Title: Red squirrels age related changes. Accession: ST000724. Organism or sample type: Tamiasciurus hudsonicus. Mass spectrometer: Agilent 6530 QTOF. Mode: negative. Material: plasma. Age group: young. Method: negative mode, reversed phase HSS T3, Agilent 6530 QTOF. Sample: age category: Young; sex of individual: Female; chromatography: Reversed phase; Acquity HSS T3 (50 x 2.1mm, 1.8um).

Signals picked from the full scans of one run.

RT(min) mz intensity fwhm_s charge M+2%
22.88 629.399 1.2e3 7 - -
22.89 607.464 6.3e3 3 - -
22.89 669.426 6.1e3 3 - -
22.89 668.413 5.7e3 2 - -
22.89 387.208 4.4e3 3 - -
22.89 712.439 3.7e3 4 1 -
22.89 400.159 3.2e3 4 - -
22.89 483.304 2.8e3 3 - -
22.89 448.151 2.5e3 3 - -
22.89 409.168 2.3e3 4 - -
22.89 449.163 2.2e3 3 - -
22.89 727.397 2.0e3 4 - -
22.89 389.205 1.8e3 3 - -
22.89 947.653 1.8e3 3 - -
22.89 681.481 1.4e3 2 - -
22.89 731.400 1.3e3 4 - -
22.89 687.427 1.2e3 3 - -
22.90 599.355 4.3e3 7 1 -
22.90 581.367 2.3e3 4 - -
22.90 737.419 2.2e3 3 - -
22.90 445.199 2.1e3 4 - -
22.90 817.626 1.4e3 3 - -
22.90 743.449 1.2e3 4 - -
22.91 384.162 5.2e3 5 - -
22.91 459.197 3.1e3 5 - -
22.91 603.371 2.9e3 4 1 88
22.91 437.327 2.1e3 3 - -
22.91 385.102 1.8e3 3 - -
22.92 393.136 5.8e3 3 - -
22.92 607.390 5.8e3 4 1 -
22.92 395.133 3.4e3 5 - -
22.92 453.179 2.4e3 5 - -
22.92 471.153 1.9e3 5 - -
22.93 478.199 1.4e3 6 - -
22.94 559.469 1.7e3 2 - -
22.94 620.410 1.6e3 2 - -
22.95 613.521 2.0e3 3 - -
22.95 929.542 1.5e3 10 - -
22.95 355.267 1.5e3 2 - -
22.95 693.452 1.2e3 5 - -
22.96 957.709 4.5e3 3 1 -
22.96 458.156 3.8e3 4 - -
22.96 711.451 3.7e3 3 - -
22.96 643.443 3.5e3 3 - -
22.96 485.211 3.2e3 5 - -
22.96 128.949 2.8e3 31 - -
22.96 379.179 2.6e3 3 - -
22.96 398.161 2.3e3 2 - -
22.96 843.637 1.9e3 3 - -
22.96 98.939 1.9e3 61 - -
22.96 319.158 1.8e3 5 - -
22.96 789.450 1.4e3 4 1 -
22.96 688.457 1.4e3 3 - -
22.96 440.211 1.2e3 4 - -
22.96 615.519 1.2e3 2 - -
22.96 342.210 1.2e3 3 - -
22.97 901.680 7.6e3 3 1 58
22.97 889.723 6.7e3 3 1 -
22.97 563.504 6.5e3 3 1 -
22.97 407.194 5.3e3 3 - -
22.97 393.285 5.2e3 2 1 27
22.97 444.176 4.8e3 5 - -
22.97 721.460 4.8e3 3 1 24
22.97 926.703 4.8e3 4 1 29
22.97 710.461 4.3e3 3 - -
22.97 704.429 4.1e3 4 1 -
22.97 426.173 3.5e3 4 - -
22.97 663.426 3.4e3 3 - -
22.97 951.693 3.3e3 3 1 31
22.97 409.121 3.2e3 3 - -
22.97 644.439 3.1e3 3 - -
22.97 883.707 3.0e3 3 1 -
22.97 748.450 2.9e3 3 1 -
22.97 438.140 2.9e3 3 - -
22.97 715.443 2.8e3 4 - -
22.97 680.428 2.8e3 3 1 53
22.97 444.088 2.6e3 2 - -
22.97 645.442 2.5e3 3 - -
22.97 435.184 2.5e3 5 - -
22.97 407.122 2.2e3 2 - -
22.97 409.187 2.2e3 3 - -
22.97 752.409 2.1e3 3 1 76
22.97 215.032 2.1e3 30 - -
22.97 475.184 2.0e3 4 1 -
22.97 416.145 2.0e3 3 - -
22.97 396.199 2.0e3 7 - -
22.97 969.664 1.7e3 3 1 -
22.97 994.708 1.7e3 3 1 -
22.97 460.154 1.7e3 3 - -
22.97 504.174 1.7e3 3 - -
22.97 758.452 1.7e3 6 1 -
22.97 427.179 1.6e3 5 - -
22.97 464.184 1.6e3 12 - -
22.97 459.166 1.5e3 3 - -
22.97 684.420 1.3e3 3 - -
22.97 685.415 1.3e3 3 - -
22.97 783.430 1.2e3 7 1 -
22.97 408.187 1.2e3 4 - -
22.98 662.425 4.4e3 3 - -
22.98 655.408 3.6e3 5 1 77
22.98 905.826 3.1e3 3 - -
22.98 669.577 2.9e3 3 1 -
22.98 411.118 2.2e3 4 - -
22.98 733.419 1.4e3 4 - -
22.98 665.431 5.9e3 5 1 48
22.98 832.642 2.5e3 3 1 -
22.99 586.366 4.0e3 3 - -
22.99 508.340 2.2e3 3 - -
22.99 588.363 1.7e3 3 1 -
22.99 412.194 1.3e3 3 - -
22.99 497.166 1.3e3 5 - -
23.00 419.152 6.4e3 3 1 58
23.00 468.183 3.2e3 5 - -
23.00 479.194 2.6e3 7 1 -
23.00 598.377 2.5e3 3 - -
23.00 664.418 2.2e3 4 - -
23.01 469.178 2.3e3 6 - -
23.01 369.236 1.8e3 8 - -
23.01 453.360 1.8e3 4 - -
23.01 678.452 1.7e3 6 1 -
23.02 471.159 1.6e3 7 - -
23.02 615.532 1.4e3 3 - -
23.02 486.211 1.4e3 9 - -
23.02 403.162 1.4e3 7 - -
23.03 622.409 6.4e3 3 1 12
23.03 393.291 5.1e3 7 1 -
23.03 516.156 1.3e3 9 - -
23.04 353.269 1.3e3 3 - -
23.05 442.203 6.4e3 3 - -
23.05 337.233 4.7e3 3 - -
23.05 615.539 4.0e3 4 1 14
23.05 398.177 2.3e3 4 - -
23.05 315.253 1.9e3 3 - -
23.05 418.185 1.2e3 5 - -
23.06 704.466 1.8e3 2 - -
23.06 954.541 1.8e3 64 - -
23.06 369.171 1.5e3 3 - -
23.06 148.928 1.3e3 6 - -
23.06 834.546 1.2e3 5 - -
23.06 474.209 1.2e3 6 - -
23.07 653.554 3.0e3 3 1 -
23.07 447.167 2.3e3 3 - -
23.07 470.192 1.2e3 4 - -
23.08 480.219 5.9e3 4 1 -
23.08 375.252 4.7e3 3 1 -
23.08 455.198 4.6e3 3 - -
23.08 102.948 2.3e3 22 - -
23.08 436.192 2.1e3 4 - -
23.08 343.241 2.1e3 3 - -
23.08 494.198 1.4e3 3 - -
23.08 742.491 1.2e3 3 - -
23.08 437.199 1.2e3 3 - -
23.08 131.046 1.4e3 5 - -
23.09 832.535 1.9e3 6 1 -
23.09 857.521 1.5e3 13 - -
23.10 182.899 1.6e3 12 - -
23.10 184.899 1.2e3 11 - -
23.11 129.936 3.2e3 9 - -
23.11 173.958 3.1e3 10 - -
23.11 492.353 2.8e3 4 - -
23.11 348.948 1.2e3 9 - -
23.12 192.928 3.2e3 12 - -
23.12 194.924 1.5e3 12 - -
23.12 597.346 1.3e3 5 - -
23.13 138.894 2.3e3 8 - -
23.13 858.542 1.6e3 6 1 -
23.13 226.978 1.5e3 39 - -
23.13 295.264 5.8e3 3 1 -
23.13 136.893 4.8e3 13 - -
23.13 863.558 2.7e3 55 - -
23.13 203.970 1.2e3 13 - -
23.13 468.217 1.2e3 4 - -
23.14 610.409 4.7e3 3 1 10
23.14 953.538 3.6e3 49 - -
23.14 595.293 2.1e3 6 - -
23.14 148.931 1.5e3 3 - -
23.15 145.926 2.2e3 77 - -
23.16 929.537 1.9e3 59 1 -
23.18 433.234 2.4e3 7 - -
23.18 134.865 2.1e3 7 - -
23.18 138.896 1.7e3 2 - -
23.18 316.945 1.2e3 8 - -
23.18 173.926 4.1e3 9 - -
23.18 494.363 2.2e3 3 - -
23.18 667.401 1.4e3 3 - -
23.19 163.898 3.9e3 9 - -
23.19 119.908 3.2e3 8 - -
23.19 165.896 1.6e3 9 - -
23.19 624.423 1.3e3 3 - -
23.20 637.393 2.9e3 3 1 -
23.20 121.905 1.3e3 9 - -
23.20 449.310 1.2e3 7 - -
23.21 333.279 7.0e3 3 1 -
23.21 132.940 2.3e3 24 - -
23.21 115.921 1.7e3 45 - -
23.21 729.624 1.5e3 3 1 -
23.21 744.504 1.3e3 3 - -
23.21 629.554 1.2e3 2 - -
23.21 197.022 1.2e3 6 - -
23.22 470.198 5.4e3 6 1 -
23.22 601.206 3.3e3 6 - -
23.22 587.203 2.5e3 6 1 -
23.22 692.484 2.0e3 4 - -
23.22 839.468 1.7e3 4 1 -
23.22 825.475 1.6e3 5 1 -
23.22 131.046 1.4e3 32 - -
23.22 615.184 1.2e3 5 1 -
23.23 319.241 7.7e3 3 1 38
23.23 446.190 6.9e3 4 1 36
23.23 708.464 5.2e3 4 1 24
23.23 932.750 5.2e3 4 1 31
23.23 460.171 3.9e3 5 1 -
23.23 697.478 2.2e3 2 - -
23.23 680.495 2.0e3 4 1 -
23.23 409.137 1.9e3 4 - -
23.23 567.536 1.8e3 3 1 -
23.23 442.226 1.5e3 3 - -
23.23 542.169 1.3e3 4 - -
23.23 410.201 1.1e3 5 - -
23.23 657.505 7.5e3 3 1 -
23.23 666.455 3.1e3 3 1 20
23.23 907.726 2.8e3 3 1 61
23.23 684.458 2.7e3 3 1 39
23.23 398.215 2.2e3 4 - -
23.23 895.769 2.2e3 2 1 -
23.23 963.756 1.8e3 3 1 -
23.23 957.740 1.6e3 3 1 -
23.23 647.476 1.5e3 3 - -
23.23 429.193 1.5e3 7 - -
23.23 499.180 1.5e3 6 - -
23.23 793.481 1.4e3 3 - -
23.23 825.465 1.4e3 3 1 -
23.23 649.472 1.2e3 2 - -
23.24 409.209 4.0e3 4 - -
23.24 487.228 3.6e3 4 1 -
23.24 428.188 3.1e3 3 - -
23.24 725.492 3.1e3 3 1 -
23.24 719.472 2.6e3 3 1 -
23.24 597.357 2.3e3 3 - -
23.24 477.198 1.9e3 4 1 53
23.24 437.200 1.8e3 3 - -
23.24 411.200 1.8e3 3 - -
23.24 648.470 1.7e3 3 - -
23.24 399.193 1.7e3 4 - -
23.24 715.465 1.7e3 3 - -
23.24 499.185 1.5e3 5 1 -
23.24 762.473 1.3e3 3 1 -
23.24 382.192 1.2e3 3 - -
23.24 787.465 1.2e3 4 - -
23.25 411.137 3.9e3 5 - -
23.25 661.434 3.4e3 6 1 29
23.25 659.434 3.0e3 4 1 -
23.25 481.210 2.5e3 5 - -
23.25 542.162 1.2e3 5 - -
23.26 669.461 5.1e3 4 1 55
23.26 413.135 3.0e3 5 - -
23.26 555.213 1.8e3 5 - -
23.26 549.195 1.4e3 5 - -
23.26 424.165 1.3e3 4 - -
23.27 423.166 6.1e3 4 1 24
23.27 433.210 4.7e3 3 1 -
23.27 458.224 2.3e3 8 - -
23.27 602.205 1.2e3 4 - -
23.28 593.362 6.2e3 3 1 48
23.28 603.390 4.6e3 3 - -
23.28 818.553 1.9e3 4 1 -
23.28 325.310 1.7e3 4 1 -
23.29 637.392 6.2e3 4 1 14
23.29 635.410 1.6e3 3 - -
23.29 148.932 1.4e3 5 - -
23.30 536.373 4.1e3 3 1 -
23.30 372.303 1.9e3 4 - -
23.30 721.504 1.2e3 3 - -
23.31 359.295 4.2e3 3 - -
23.31 614.394 3.7e3 4 1 40
23.31 377.268 3.6e3 4 - -
23.31 447.184 3.0e3 3 - -
23.31 459.213 2.5e3 3 - -
23.31 449.181 2.4e3 3 - -
23.31 138.892 1.7e3 4 - -
23.31 746.516 1.4e3 3 1 -
23.31 760.399 1.4e3 4 - -
23.31 355.287 1.2e3 3 - -
23.31 720.503 1.2e3 3 - -
23.31 497.211 1.2e3 2 - -
23.32 482.235 7.5e3 3 1 17
23.32 377.270 3.6e3 4 - -
23.32 692.418 3.0e3 3 - -
23.32 438.208 2.0e3 3 - -
23.32 496.214 2.0e3 3 - -
23.32 472.205 1.4e3 4 - -
23.32 345.256 1.4e3 3 - -
23.32 627.220 1.3e3 3 - -
23.32 367.241 1.3e3 4 - -
23.33 311.292 3.1e3 3 - -
23.33 844.568 1.3e3 4 1 -
23.33 409.308 1.1e3 2 - -
23.34 102.944 2.2e3 3 - -
23.34 673.427 1.2e3 3 1 -
23.35 477.305 3.2e3 25 1 15
23.35 134.865 2.6e3 11 - -
23.35 255.233 2.0e3 38 1 -
23.35 132.937 1.9e3 6 - -
23.36 650.441 6.4e3 3 1 -
23.36 138.896 2.5e3 9 - -
23.37 860.564 1.6e3 11 - -
23.38 242.945 1.5e3 5 - -
23.39 507.312 2.0e3 3 1 -
23.40 744.530 1.3e3 3 1 -
23.42 763.560 1.5e3 3 - -
23.43 138.894 2.3e3 7 - -
23.43 910.568 1.7e3 4 1 39
23.43 920.594 1.5e3 3 - -
23.43 184.896 1.2e3 4 - -
23.43 335.294 1.8e3 2 - -
23.43 699.448 1.5e3 4 1 -
23.43 148.931 1.5e3 5 - -
23.43 489.213 1.3e3 16 - -
23.43 842.556 1.2e3 5 - -
23.44 132.939 2.1e3 3 - -
23.44 922.570 1.7e3 3 1 46
23.44 470.232 1.6e3 4 - -
23.44 747.529 1.3e3 3 1 28
23.45 433.236 4.2e3 30 1 -
23.45 932.592 1.7e3 4 1 -
23.45 385.310 1.5e3 3 - -
23.46 132.869 2.7e3 50 - -
23.47 583.375 4.5e3 4 1 33
23.47 593.406 3.8e3 4 1 -
23.48 705.521 1.8e3 4 1 -
23.48 740.499 1.6e3 2 - -
23.48 705.516 1.6e3 4 1 -
23.48 561.379 1.2e3 3 - -
23.49 735.529 1.2e3 4 1 -
23.50 505.329 1.2e3 3 - -
23.50 238.931 1.2e3 42 - -
23.51 716.487 3.4e3 3 1 -
23.51 638.440 2.9e3 4 1 -
23.51 102.948 2.6e3 11 - -
23.52 844.568 1.3e3 4 1 -
23.53 134.892 3.7e3 34 - -
23.53 930.542 1.2e3 16 - -
23.54 627.405 1.4e3 3 1 46
23.54 338.908 1.3e3 6 1 -
23.54 637.432 1.2e3 3 - -
23.56 164.925 1.6e3 49 - -
23.56 781.569 1.5e3 4 - -
23.56 316.937 1.4e3 9 - -
23.57 748.519 4.7e3 4 - -
23.57 758.543 4.1e3 3 1 -
23.57 597.359 3.9e3 3 1 48
23.57 607.390 2.4e3 3 1 -
23.57 750.514 2.0e3 4 - -
23.58 956.975 1.4e3 85 - -
23.58 652.456 1.4e3 4 - -
23.58 760.516 3.9e3 3 - -
23.58 182.900 2.4e3 30 - -
23.58 363.950 1.6e3 3 - -
23.58 724.534 1.2e3 3 1 -
23.58 731.533 1.2e3 5 - -
23.59 761.538 4.0e3 5 1 -
23.60 846.579 2.9e3 4 1 23
23.60 934.615 1.7e3 3 1 -
23.61 768.540 7.4e3 4 1 71
23.61 778.569 5.5e3 4 1 17
23.61 751.558 4.4e3 3 1 19
23.61 732.561 3.0e3 4 1 -
23.61 132.938 2.0e3 10 - -
23.61 741.530 1.3e3 10 1 39
23.61 819.549 1.1e3 6 1 37
23.62 769.540 2.8e3 5 - -
23.62 746.542 1.5e3 4 1 -
23.63 773.543 3.0e3 4 1 19
23.63 736.512 1.6e3 3 1 -
23.63 172.869 1.2e3 30 - -
23.64 567.387 1.9e3 3 - -
23.64 482.332 1.2e3 22 - -
23.65 483.328 1.3e3 38 - -
23.66 787.524 4.0e3 5 1 20
23.66 855.514 1.9e3 4 1 -
23.66 777.492 1.7e3 3 - -
23.67 709.507 5.3e3 4 1 46
23.67 484.251 4.3e3 4 - -
23.67 749.546 4.3e3 4 1 -
23.67 459.230 2.3e3 3 - -
23.67 792.539 1.5e3 5 1 -
23.67 440.224 1.4e3 3 - -
23.67 316.927 1.3e3 10 - -
23.67 489.213 1.3e3 14 - -
23.67 379.281 1.2e3 3 - -
23.67 739.516 1.2e3 5 - -
23.67 219.955 1.2e3 7 - -
23.68 484.254 3.9e3 4 - -
23.68 740.523 1.4e3 22 - -
23.69 205.840 1.2e3 19 - -
23.70 564.402 2.5e3 5 1 -
23.70 567.354 1.6e3 2 - -
23.70 568.362 1.4e3 5 - -
23.71 146.924 4.4e3 38 - -
23.71 642.426 2.2e3 3 1 46
